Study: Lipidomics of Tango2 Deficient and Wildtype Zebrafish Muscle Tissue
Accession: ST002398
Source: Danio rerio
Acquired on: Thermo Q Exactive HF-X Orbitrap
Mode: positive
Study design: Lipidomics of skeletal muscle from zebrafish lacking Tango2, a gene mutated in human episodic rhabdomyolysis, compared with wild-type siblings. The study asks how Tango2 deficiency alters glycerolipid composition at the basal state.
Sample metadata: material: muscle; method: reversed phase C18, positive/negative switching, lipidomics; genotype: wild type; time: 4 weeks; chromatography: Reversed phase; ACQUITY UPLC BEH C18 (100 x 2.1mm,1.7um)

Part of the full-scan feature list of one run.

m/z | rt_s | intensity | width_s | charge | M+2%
520.510 | 610 | 1.9e7 | 6 | 1 | -
335.258 | 610 | 1.8e7 | 9 | 1 | -
597.488 | 610 | 1.6e7 | 7 | 1 | -
337.274 | 610 | 1.3e7 | 9 | 1 | -
776.607 | 610 | 7.4e6 | 5 | - | -
1464.105 | 610 | 6.7e6 | 5 | - | -
339.290 | 610 | 4.8e6 | 9 | - | -
736.528 | 611 | 3.2e7 | 7 | 1 | 13
936.649 | 611 | 2.3e7 | 7 | 1 | 17
730.575 | 611 | 1.6e7 | 9 | 1 | -
1527.182 | 611 | 1.4e7 | 5 | - | -
844.622 | 611 | 8.5e6 | 7 | - | -
1668.198 | 611 | 7.6e6 | 10 | 1 | 80
1662.200 | 611 | 5.0e6 | 7 | - | -
603.533 | 613 | 2.7e7 | 14 | 1 | -
669.546 | 613 | 1.6e7 | 7 | 1 | -
1549.188 | 613 | 1.3e7 | 5 | - | -
1463.159 | 613 | 1.1e7 | 7 | - | -
770.510 | 613 | 9.6e6 | 7 | 1 | -
1437.140 | 613 | 7.2e6 | 6 | - | -
1515.158 | 613 | 5.9e6 | 6 | - | -
574.520 | 613 | 4.9e6 | 6 | - | -
595.510 | 613 | 4.5e6 | 7 | - | -
1476.166 | 613 | 4.3e6 | 7 | - | -
1623.199 | 613 | 4.0e6 | 9 | - | -
607.509 | 614 | 4.6e7 | 7 | 1 | -
826.596 | 614 | 4.2e7 | 9 | 1 | 13
385.274 | 614 | 3.4e7 | 9 | 1 | -
1496.046 | 614 | 2.8e7 | 5 | 1 | 60
1559.124 | 614 | 1.9e7 | 5 | - | -
736.573 | 614 | 1.7e7 | 9 | 1 | -
712.573 | 614 | 1.7e7 | 7 | 1 | -
804.554 | 614 | 1.6e7 | 9 | 1 | -
1452.099 | 614 | 1.6e7 | 7 | 1 | 68
364.261 | 614 | 1.6e7 | 7 | - | -
1561.201 | 614 | 1.5e7 | 9 | - | -
1487.164 | 614 | 1.2e7 | 7 | 1 | -
1527.063 | 614 | 1.2e7 | 5 | - | -
1485.164 | 614 | 1.2e7 | 6 | - | -
266.284 | 614 | 9.9e6 | 7 | - | -
757.594 | 614 | 8.7e6 | 9 | - | -
1502.173 | 614 | 7.7e6 | 15 | - | -
508.283 | 614 | 7.7e6 | 6 | - | -
663.535 | 614 | 7.5e6 | 16 | - | -
727.569 | 614 | 5.0e6 | 7 | - | -
550.520 | 614 | 2.6e6 | 5 | - | -
804.592 | 615 | 3.0e7 | 9 | 1 | -
1522.064 | 615 | 2.5e7 | 5 | 1 | -
633.526 | 615 | 2.4e7 | 10 | 1 | -
1440.102 | 615 | 2.2e7 | 6 | 1 | 36
1511.179 | 615 | 2.0e7 | 7 | 1 | 81
1464.048 | 615 | 1.7e7 | 5 | 1 | -
1563.221 | 615 | 1.7e7 | 7 | 1 | -
1489.177 | 615 | 1.6e7 | 7 | 1 | -
1534.114 | 615 | 1.3e7 | 5 | - | -
1587.211 | 615 | 8.6e6 | 5 | - | -
1425.139 | 615 | 8.5e6 | 5 | 1 | -
390.277 | 615 | 8.1e6 | 9 | - | -
868.587 | 615 | 7.2e6 | 7 | 1 | -
354.279 | 615 | 5.1e6 | 9 | - | -
292.300 | 615 | 4.7e6 | 5 | - | -
1427.392 | 615 | 4.1e6 | 28 | - | -
1459.203 | 615 | 3.6e6 | 5 | - | -
1466.123 | 616 | 5.5e7 | 6 | 1 | 42
1473.161 | 616 | 3.3e7 | 6 | 1 | 43
1490.060 | 616 | 2.8e7 | 5 | 1 | -
531.548 | 616 | 2.1e7 | 9 | 1 | -
1521.093 | 616 | 1.5e7 | 5 | - | -
556.530 | 616 | 1.4e7 | 7 | 1 | -
1572.180 | 616 | 1.3e7 | 9 | - | -
1458.055 | 616 | 1.2e7 | 6 | 1 | -
1462.083 | 616 | 1.1e7 | 5 | - | -
1562.108 | 616 | 9.8e6 | 7 | - | -
1506.222 | 616 | 7.5e6 | 5 | 1 | -
1536.197 | 616 | 7.4e6 | 6 | - | -
1549.094 | 616 | 7.3e6 | 9 | - | -
559.473 | 616 | 5.9e6 | 7 | - | -
577.483 | 616 | 4.9e6 | 6 | - | -
483.527 | 616 | 4.6e6 | 6 | - | -
594.510 | 616 | 4.5e6 | 12 | - | -
1499.178 | 618 | 4.8e7 | 6 | 1 | -
1525.190 | 618 | 4.2e7 | 10 | 1 | -
495.527 | 618 | 2.2e7 | 9 | 1 | -
1484.067 | 618 | 1.6e7 | 7 | 1 | 61
1526.111 | 618 | 1.6e7 | 5 | - | -
512.531 | 618 | 1.4e7 | 7 | - | -
289.323 | 618 | 1.3e7 | 7 | - | -
665.515 | 618 | 9.9e6 | 7 | 1 | -
682.540 | 618 | 9.8e6 | 11 | 1 | -
1451.153 | 618 | 8.9e6 | 9 | - | -
928.645 | 618 | 7.3e6 | 7 | - | -
1477.166 | 618 | 7.0e6 | 9 | - | -
538.520 | 618 | 5.2e6 | 12 | - | -
822.539 | 618 | 4.5e6 | 9 | - | -
259.313 | 618 | 4.3e6 | 6 | - | -
299.258 | 618 | 4.2e6 | 6 | - | -
836.545 | 619 | 3.6e7 | 16 | - | -
1488.094 | 619 | 1.7e7 | 5 | - | -
1560.180 | 619 | 1.4e7 | 5 | - | -
270.306 | 619 | 7.1e6 | 7 | - | -
